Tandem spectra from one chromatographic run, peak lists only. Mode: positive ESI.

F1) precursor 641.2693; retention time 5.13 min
<mass_to_charge>233.0689 300.1035 119.0813 166.0334 367.1375 242.0750 175.0388 227.0750 234.0739 437.1812 301.1028 236.0848 153.0255 471.1475</mass_to_charge>
<height>1.00 0.90 0.81 0.78 0.53 0.29 0.29 0.28 0.27 0.20 0.19 0.19 0.17 0.16</height>

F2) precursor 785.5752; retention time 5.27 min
<mass_to_charge>357.2711 358.2765 339.2650 181.1218 359.2748 437.1801 257.2228 243.2104 161.1271 195.1335 215.1743 247.1621 175.1423 135.1139</mass_to_charge>
<height>1.00 0.36 0.11 0.09 0.08 0.06 0.05 0.05 0.04 0.04 0.04 0.04 0.04 0.04</height>

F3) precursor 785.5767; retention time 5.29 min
<mass_to_charge>357.2699 358.2746 437.1801 195.1355 215.1783 243.2065 149.1271 339.2611 189.1601 449.2437 371.1794 193.1156 247.1642 181.1177</mass_to_charge>
<height>1.00 0.22 0.16 0.10 0.09 0.07 0.06 0.06 0.05 0.05 0.05 0.05 0.05 0.05</height>

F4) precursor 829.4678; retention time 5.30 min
<mass_to_charge>437.1860 438.1865 439.1897</mass_to_charge>
<height>1.00 0.39 0.13</height>

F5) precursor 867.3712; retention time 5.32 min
<mass_to_charge>453.1665 454.1683 455.1658</mass_to_charge>
<height>1.00 0.27 0.16</height>

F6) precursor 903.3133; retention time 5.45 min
<mass_to_charge>489.1213 471.1563 453.1501 491.1176 490.1217 507.1294 472.1585 508.1345 454.1474 319.0823 509.1289 355.0612 263.0483 307.0740</mass_to_charge>
<height>1.00 0.57 0.41 0.33 0.22 0.20 0.16 0.15 0.14 0.14 0.11 0.11 0.09 0.08</height>

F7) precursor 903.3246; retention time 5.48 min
<mass_to_charge>489.1274 453.1495 490.1311 471.1667 373.0633 507.1349 491.1216 337.0823 454.1507 472.1544 246.7285 492.1281 319.0717 373.0275</mass_to_charge>
<height>1.00 0.57 0.55 0.53 0.32 0.31 0.31 0.25 0.17 0.16 0.15 0.14 0.14 0.14</height>

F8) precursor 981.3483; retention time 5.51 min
<mass_to_charge>567.1460 568.1464 437.1883 433.0702 453.1617 471.1644 521.1400 357.0992 472.1631 569.1533 585.1530 473.1630 318.9598 338.0966</mass_to_charge>
<height>1.00 0.35 0.25 0.22 0.16 0.12 0.11 0.11 0.10 0.10 0.10 0.09 0.09 0.08</height>

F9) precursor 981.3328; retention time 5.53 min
<mass_to_charge>567.1372 433.0674 568.1368 453.1439 471.1562 437.1843 337.0852 473.1579 454.1481 575.2703 457.2626 469.1108 569.1387 375.8976</mass_to_charge>
<height>1.00 0.26 0.20 0.20 0.16 0.10 0.09 0.07 0.06 0.06 0.06 0.06 0.06 0.06</height>

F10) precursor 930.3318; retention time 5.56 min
<mass_to_charge>516.1400 382.0716 517.1443 453.1447 133.0788 383.0734 319.0798 518.1368 471.1560 534.1497 516.2215 133.0994 454.1447 350.0732</mass_to_charge>
<height>1.00 0.45 0.44 0.28 0.20 0.16 0.16 0.16 0.15 0.15 0.14 0.13 0.13 0.12</height>

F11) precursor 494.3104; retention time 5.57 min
<mass_to_charge>184.0680 437.1808 104.1022 311.2526 438.1866 185.0663 494.3069 110.9701 143.0053 255.2062 170.9638 324.2260 476.3066 124.9916</mass_to_charge>
<height>1.00 0.46 0.25 0.11 0.11 0.10 0.09 0.09 0.08 0.08 0.08 0.07 0.07 0.07</height>

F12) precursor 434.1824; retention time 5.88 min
<mass_to_charge>303.1219 166.0359 301.1237 119.0836 135.0804 337.1984 185.0172 353.1597 91.0583 165.8887 99.0074 98.9782 258.9321 286.0670</mass_to_charge>
<height>1.00 0.80 0.76 0.73 0.56 0.53 0.47 0.44 0.41 0.41 0.39 0.39 0.36 0.35</height>

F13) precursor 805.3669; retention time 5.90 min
<mass_to_charge>437.1925 438.1951 439.1987 391.1710 440.2002 392.1680 141.1016 393.2544 229.1414 619.7853 530.9370</mass_to_charge>
<height>1.00 0.24 0.11 0.10 0.07 0.07 0.05 0.04 0.04 0.04 0.04</height>

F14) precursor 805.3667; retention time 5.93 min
<mass_to_charge>437.1928 438.1954 439.1993 391.2420 303.1226 437.2798</mass_to_charge>
<height>1.00 0.31 0.10 0.06 0.04 0.04</height>

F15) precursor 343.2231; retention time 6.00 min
<mass_to_charge>343.2247 245.0680 153.0294 229.0795 341.0880 209.9946 257.0961 108.0296 131.0832 162.9981 217.0783 217.1991 248.9356 243.1827</mass_to_charge>
<height>1.00 0.10 0.10 0.09 0.09 0.09 0.09 0.09 0.09 0.09 0.08 0.08 0.08 0.08</height>

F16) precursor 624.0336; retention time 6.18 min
<mass_to_charge>622.0293 540.0058 477.9894 393.9664 558.0174</mass_to_charge>
<height>1.00 0.13 0.05 0.05 0.05</height>

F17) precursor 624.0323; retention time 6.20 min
<mass_to_charge>622.0293 540.0067 477.9857 413.9754 558.0228 393.9693</mass_to_charge>
<height>1.00 0.14 0.07 0.05 0.05 0.05</height>

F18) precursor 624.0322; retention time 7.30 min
<mass_to_charge>622.0292 540.0054 558.0157 477.9906</mass_to_charge>
<height>1.00 0.12 0.05 0.05</height>

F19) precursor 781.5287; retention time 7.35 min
<mass_to_charge>781.5269 301.1420 512.8378 555.1116 280.1075 428.0569 136.0755 440.0834 705.1321 234.0909 777.6650 720.9603 264.0140 434.0079</mass_to_charge>
<height>1.00 0.14 0.13 0.12 0.11 0.11 0.10 0.10 0.10 0.10 0.10 0.10 0.09 0.09</height>

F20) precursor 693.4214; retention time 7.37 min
<mass_to_charge>693.4222 419.1496 301.1206 504.2765 422.9894 207.0855 431.1597 173.0068 381.2273 256.9231 358.2102 513.1906 314.1920 409.1720</mass_to_charge>
<height>1.00 0.13 0.08 0.04 0.04 0.04 0.04 0.03 0.03 0.03 0.03 0.03 0.03 0.03</height>

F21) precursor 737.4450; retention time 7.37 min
<mass_to_charge>737.4427 336.1065 419.1309 292.1017 577.5893 620.9821 417.9858 340.1930 416.4251 266.1655 380.0871 392.9756 400.2588 229.1304</mass_to_charge>
<height>1.00 0.08 0.07 0.07 0.06 0.06 0.06 0.06 0.06 0.06 0.06 0.06 0.06 0.06</height>

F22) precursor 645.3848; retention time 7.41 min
<mass_to_charge>133.0630 459.2008 177.0803 134.0652 365.0730 265.1172 337.1456 364.0255 415.1784 309.1365 160.0876 461.1386 251.1191 348.9476</mass_to_charge>
<height>1.00 0.74 0.72 0.53 0.39 0.31 0.30 0.26 0.24 0.24 0.22 0.22 0.21 0.21</height>

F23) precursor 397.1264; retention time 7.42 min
<mass_to_charge>135.0548 107.0644 119.0621 133.0395 207.0627 108.0658 171.0842 156.0637 161.0663 104.0434 134.0442 105.0536 275.1027 143.0575</mass_to_charge>
<height>1.00 0.59 0.38 0.38 0.26 0.19 0.17 0.09 0.09 0.09 0.09 0.09 0.08 0.08</height>

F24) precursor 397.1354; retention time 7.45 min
<mass_to_charge>135.0577 107.0671 133.0423 119.0659 145.0771 105.0507 207.0659 108.0678 208.0685 331.1794 321.1590 140.0489 101.0048 193.0685</mass_to_charge>
<height>1.00 0.78 0.53 0.47 0.36 0.25 0.18 0.16 0.16 0.14 0.13 0.13 0.12 0.12</height>

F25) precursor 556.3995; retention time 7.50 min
<mass_to_charge>133.0759 177.0999 371.1993 221.1262 301.1196 399.2261 175.1392 103.0437 240.1337 301.0534 390.0063 343.1217 197.0028 435.0323</mass_to_charge>
<height>1.00 0.36 0.27 0.18 0.12 0.11 0.09 0.09 0.08 0.08 0.08 0.08 0.08 0.08</height>

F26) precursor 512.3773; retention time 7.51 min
<mass_to_charge>133.0758 327.1761 177.0984 301.1209 261.0186 108.9783 328.1747 359.0464 475.8687 131.0645 270.0422 371.1848 124.0363 134.0773</mass_to_charge>
<height>1.00 0.41 0.27 0.21 0.14 0.14 0.13 0.12 0.12 0.12 0.11 0.11 0.11 0.11</height>

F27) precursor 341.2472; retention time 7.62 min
<mass_to_charge>341.2473 339.2036 321.1932 163.0663 214.0731 275.0288 193.0952 199.9442 301.1236 171.1072 302.1329 173.1178 296.1784 153.0163</mass_to_charge>
<height>1.00 0.22 0.19 0.18 0.11 0.11 0.10 0.10 0.09 0.09 0.09 0.09 0.09 0.09</height>

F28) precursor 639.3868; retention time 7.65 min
<mass_to_charge>339.1673 357.1753 375.1827 321.1591 358.1779 340.1696 639.3866 376.1846 359.1808</mass_to_charge>
<height>1.00 0.80 0.32 0.28 0.21 0.19 0.18 0.07 0.07</height>

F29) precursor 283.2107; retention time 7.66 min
<mass_to_charge>135.0909 107.0647 149.1041 121.0777 95.0667 163.1172 97.0456 177.1297 109.0802 139.0846 153.0977 111.0587 93.0516 97.0824</mass_to_charge>
<height>1.00 0.82 0.71 0.71 0.49 0.48 0.39 0.35 0.32 0.30 0.30 0.30 0.29 0.27</height>

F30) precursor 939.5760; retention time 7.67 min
<mass_to_charge>639.3666 640.3688 357.1637 339.1561 375.1703 641.3715 358.1667 340.1593</mass_to_charge>
<height>1.00 0.38 0.32 0.21 0.12 0.08 0.06 0.04</height>

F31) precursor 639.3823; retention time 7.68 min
<mass_to_charge>357.1723 339.1649 375.1792 321.1566 340.1678 639.3817 358.1735 376.1827 343.1682 322.1561</mass_to_charge>
<height>1.00 0.92 0.34 0.27 0.24 0.24 0.17 0.10 0.05 0.05</height>

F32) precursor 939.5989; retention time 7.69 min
<mass_to_charge>639.3825 640.3849 357.1732 339.1649 375.1798 641.3876 358.1762</mass_to_charge>
<height>1.00 0.37 0.30 0.18 0.11 0.09 0.07</height>

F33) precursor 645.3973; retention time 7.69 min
<mass_to_charge>345.1811 346.2143 343.1617 347.2176 361.1692 643.3528</mass_to_charge>
<height>1.00 0.47 0.10 0.07 0.07 0.04</height>

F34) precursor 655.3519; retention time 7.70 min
<mass_to_charge>355.1342 337.1270 356.1384 338.1294 353.1215 336.1182 655.3516 373.1405 339.1258 335.1191 357.1388 354.1392 299.0657 271.0426</mass_to_charge>
<height>1.00 0.86 0.23 0.18 0.09 0.09 0.09 0.08 0.08 0.08 0.07 0.05 0.05 0.04</height>

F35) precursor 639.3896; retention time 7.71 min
<mass_to_charge>357.1766 339.1688 321.1608 375.1839 639.3910 358.1804 340.1732 322.1704 341.1693 357.2314 343.1680 337.1544</mass_to_charge>
<height>1.00 0.80 0.35 0.30 0.23 0.20 0.17 0.09 0.06 0.04 0.04 0.04</height>

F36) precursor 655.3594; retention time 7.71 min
<mass_to_charge>355.1382 337.1313 356.1403 338.1330 335.1149 353.1385 655.3536 354.1447 373.1485 336.1284 357.1488 339.1336 299.0732 333.0947</mass_to_charge>
<height>1.00 0.88 0.22 0.17 0.13 0.10 0.09 0.08 0.07 0.07 0.07 0.07 0.05 0.04</height>

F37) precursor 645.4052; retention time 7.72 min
<mass_to_charge>345.1857 346.2170 346.1906 343.1696 347.2199 323.2045 345.2283 234.9383</mass_to_charge>
<height>1.00 0.35 0.17 0.14 0.08 0.06 0.05 0.04</height>

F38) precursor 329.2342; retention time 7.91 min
<mass_to_charge>327.2157 327.3689 329.2333 135.0065 48.0321 238.0382 184.0404 104.8700 219.8868 124.0836 193.0938 287.2324 79.1081 187.2144</mass_to_charge>
<height>1.00 0.67 0.27 0.20 0.19 0.17 0.17 0.16 0.16 0.16 0.15 0.15 0.15 0.15</height>

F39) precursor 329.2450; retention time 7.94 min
<mass_to_charge>327.2286 327.3804 329.2410 281.8899 326.3387 149.0353 276.1259 225.1362 161.1331 179.0539 137.0068 179.1391 187.2232 244.8129</mass_to_charge>
<height>1.00 0.40 0.27 0.14 0.12 0.12 0.12 0.12 0.11 0.11 0.11 0.11 0.11 0.11</height>

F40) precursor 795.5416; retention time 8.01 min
<mass_to_charge>795.5455 177.1111 352.8997 343.2245 601.6794 268.1090 756.5186 130.0475 481.5361 355.2449 643.1373 295.0699 299.2538 347.0392</mass_to_charge>
<height>1.00 0.11 0.09 0.09 0.07 0.06 0.06 0.06 0.06 0.06 0.06 0.06 0.06 0.05</height>

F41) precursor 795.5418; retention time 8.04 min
<mass_to_charge>795.5403 495.9761 557.3755 418.1700 323.2257 507.3648 344.2304 489.2480 321.2346 599.2973 562.8893 157.8021 533.0604 549.0488</mass_to_charge>
<height>1.00 0.10 0.09 0.08 0.08 0.08 0.08 0.08 0.08 0.07 0.07 0.07 0.07 0.07</height>

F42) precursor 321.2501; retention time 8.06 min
<mass_to_charge>321.2501 168.1136 315.9759 261.0430 283.1008 231.1816 254.9415 111.0184 141.1251 171.0699 239.0359 145.0149 147.0833 243.1441</mass_to_charge>
<height>1.00 0.12 0.12 0.11 0.11 0.10 0.09 0.09 0.09 0.09 0.09 0.08 0.08 0.08</height>

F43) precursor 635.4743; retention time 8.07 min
<mass_to_charge>355.2263 337.2150 373.2362 635.4767 356.2296 321.2472 374.2411 338.2157 335.1353 357.2352 337.2921 322.2361 339.2208</mass_to_charge>
<height>1.00 0.59 0.57 0.32 0.22 0.18 0.16 0.16 0.09 0.06 0.05 0.04 0.04</height>

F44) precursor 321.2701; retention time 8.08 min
<mass_to_charge>321.2687 125.1087 201.1813 269.2557 95.0941 147.1357 107.0976 189.0046 185.1502 287.1672 202.1920 204.0619 242.2267 131.1045</mass_to_charge>
<height>1.00 0.14 0.13 0.10 0.09 0.09 0.08 0.08 0.08 0.08 0.08 0.08 0.08 0.08</height>

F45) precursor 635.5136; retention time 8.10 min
<mass_to_charge>355.2471 337.2352 373.2581 635.5150 356.2513 321.2679 374.2630 338.2405 335.1559 357.2587 337.3018 375.2589</mass_to_charge>
<height>1.00 0.48 0.44 0.36 0.10 0.10 0.09 0.08 0.07 0.05 0.05 0.04</height>

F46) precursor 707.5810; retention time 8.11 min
<mass_to_charge>707.5812 321.2834 566.6279 413.3190 673.2736 471.1844 523.3513 376.1518 480.0546 590.3464 673.4968 705.1007 137.1268 648.5446</mass_to_charge>
<height>1.00 0.05 0.03 0.02 0.02 0.02 0.02 0.02 0.02 0.02 0.02 0.02 0.02 0.02</height>

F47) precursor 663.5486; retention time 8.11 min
<mass_to_charge>663.5504 343.2643 355.2611 321.2776 373.2706 178.1391 337.2481 328.1031 367.2717 168.9272 365.1879 318.1975 414.7347 383.2210</mass_to_charge>
<height>1.00 0.04 0.03 0.02 0.02 0.02 0.02 0.01 0.01 0.01 0.01 0.01 0.01 0.01</height>

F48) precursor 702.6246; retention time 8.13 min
<mass_to_charge>133.1026 177.1342 337.2437 343.2666 321.2808 221.1616 503.3688 702.6232 459.3312 240.2037 379.2929 415.3058 594.2943 321.3186</mass_to_charge>
<height>1.00 0.68 0.34 0.31 0.28 0.24 0.21 0.21 0.19 0.17 0.17 0.16 0.14 0.14</height>

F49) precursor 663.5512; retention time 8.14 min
<mass_to_charge>663.5532 355.2642 343.2691 344.2666 337.2578 321.2803 373.2768 376.2421 481.3162 365.1808 374.2797 266.1364 87.9447 619.4501</mass_to_charge>
<height>1.00 0.04 0.03 0.03 0.02 0.02 0.02 0.01 0.01 0.01 0.01 0.01 0.01 0.01</height>

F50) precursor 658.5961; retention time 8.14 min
<mass_to_charge>133.1022 177.1341 459.3414 357.2210 221.1674 343.2772 217.0756 371.2745 265.1911 327.2455 373.2864 460.3346 373.2624 361.2240</mass_to_charge>
<height>1.00 0.59 0.34 0.15 0.15 0.12 0.12 0.10 0.09 0.09 0.09 0.08 0.08 0.08</height>

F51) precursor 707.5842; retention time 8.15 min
<mass_to_charge>707.5834 321.2803 411.1830 343.2673 425.0135 173.1526 487.4809 133.1072 574.0693 361.2369 475.2687 356.2626 416.3169 367.0827</mass_to_charge>
<height>1.00 0.10 0.04 0.04 0.03 0.03 0.03 0.03 0.03 0.03 0.03 0.03 0.02 0.02</height>

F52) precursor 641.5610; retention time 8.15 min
<mass_to_charge>343.2666 344.2720 133.1038 321.2828 177.1348 639.5016 356.2580 337.2516 341.2506 221.1659 245.2250 327.2639 422.7584 507.3693</mass_to_charge>
<height>1.00 0.17 0.15 0.13 0.12 0.08 0.08 0.07 0.06 0.06 0.05 0.05 0.05 0.05</height>

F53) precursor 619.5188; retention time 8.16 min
<mass_to_charge>321.2814 619.5185 322.2851 540.0743 478.0497 558.0886 323.2880 456.0489</mass_to_charge>
<height>1.00 0.91 0.19 0.11 0.06 0.06 0.06 0.04</height>

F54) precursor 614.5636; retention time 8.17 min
<mass_to_charge>133.1030 415.3109 177.1338 221.1648 321.2810 415.3593 315.1971 337.2499 355.2627 614.5657 371.2752 263.2756 134.1051 343.2633</mass_to_charge>
<height>1.00 0.68 0.63 0.53 0.52 0.28 0.23 0.23 0.22 0.22 0.22 0.20 0.20 0.20</height>

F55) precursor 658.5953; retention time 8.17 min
<mass_to_charge>133.1022 177.1353 459.3380 373.2742 337.2482 658.5909 221.1701 415.3113 460.3386 363.2527 321.2759 398.1365 146.1109 316.2331</mass_to_charge>
<height>1.00 0.59 0.38 0.25 0.24 0.23 0.21 0.21 0.19 0.15 0.14 0.14 0.13 0.13</height>

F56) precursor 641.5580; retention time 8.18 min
<mass_to_charge>343.2655 133.1019 344.2686 337.2480 321.2786 175.1197 356.2687 355.2624 453.1768 131.0730 226.0673 509.2461 529.8118 345.2128</mass_to_charge>
<height>1.00 0.32 0.17 0.16 0.16 0.11 0.10 0.09 0.09 0.08 0.08 0.08 0.08 0.08</height>

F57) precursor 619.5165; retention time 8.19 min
<mass_to_charge>619.5165 321.2796 540.0726 322.2838 558.0854 478.0481 476.0512 394.0174 355.2611 416.0195 323.2798 414.0243 456.0400</mass_to_charge>
<height>1.00 0.58 0.16 0.10 0.05 0.05 0.04 0.04 0.03 0.03 0.03 0.03 0.02</height>

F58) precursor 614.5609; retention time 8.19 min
<mass_to_charge>133.1018 177.1334 415.3049 134.1051 221.1651 299.2968 416.3095 614.5590 309.2435 327.2663 355.2685 301.1826 321.2812 356.2597</mass_to_charge>
<height>1.00 0.44 0.35 0.21 0.21 0.18 0.17 0.15 0.13 0.12 0.11 0.11 0.11 0.10</height>

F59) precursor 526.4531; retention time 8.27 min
<mass_to_charge>133.0909 327.2159 177.1174 355.2316 239.1632 246.1001 337.2177 151.0983 195.1277 328.2207 343.2756 221.1496 134.0938 349.2085</mass_to_charge>
<height>1.00 0.82 0.29 0.16 0.14 0.11 0.11 0.11 0.10 0.10 0.10 0.10 0.08 0.08</height>

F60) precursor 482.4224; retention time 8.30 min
<mass_to_charge>283.1862 133.0903 177.1166 355.2228 195.1284 239.1536 284.1900 151.1059 337.2213 389.2098 283.2343 151.0229 357.3029 344.2248</mass_to_charge>
<height>1.00 0.85 0.45 0.26 0.24 0.22 0.18 0.16 0.15 0.14 0.13 0.13 0.13 0.12</height>

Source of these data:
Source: Homo sapiens
Instrument: maXis
Preparation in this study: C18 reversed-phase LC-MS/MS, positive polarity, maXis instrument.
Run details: material: stool; method: C18 LC-MS/MS, positive mode, maXis; clinical group: inflammatory bowel disease
Study: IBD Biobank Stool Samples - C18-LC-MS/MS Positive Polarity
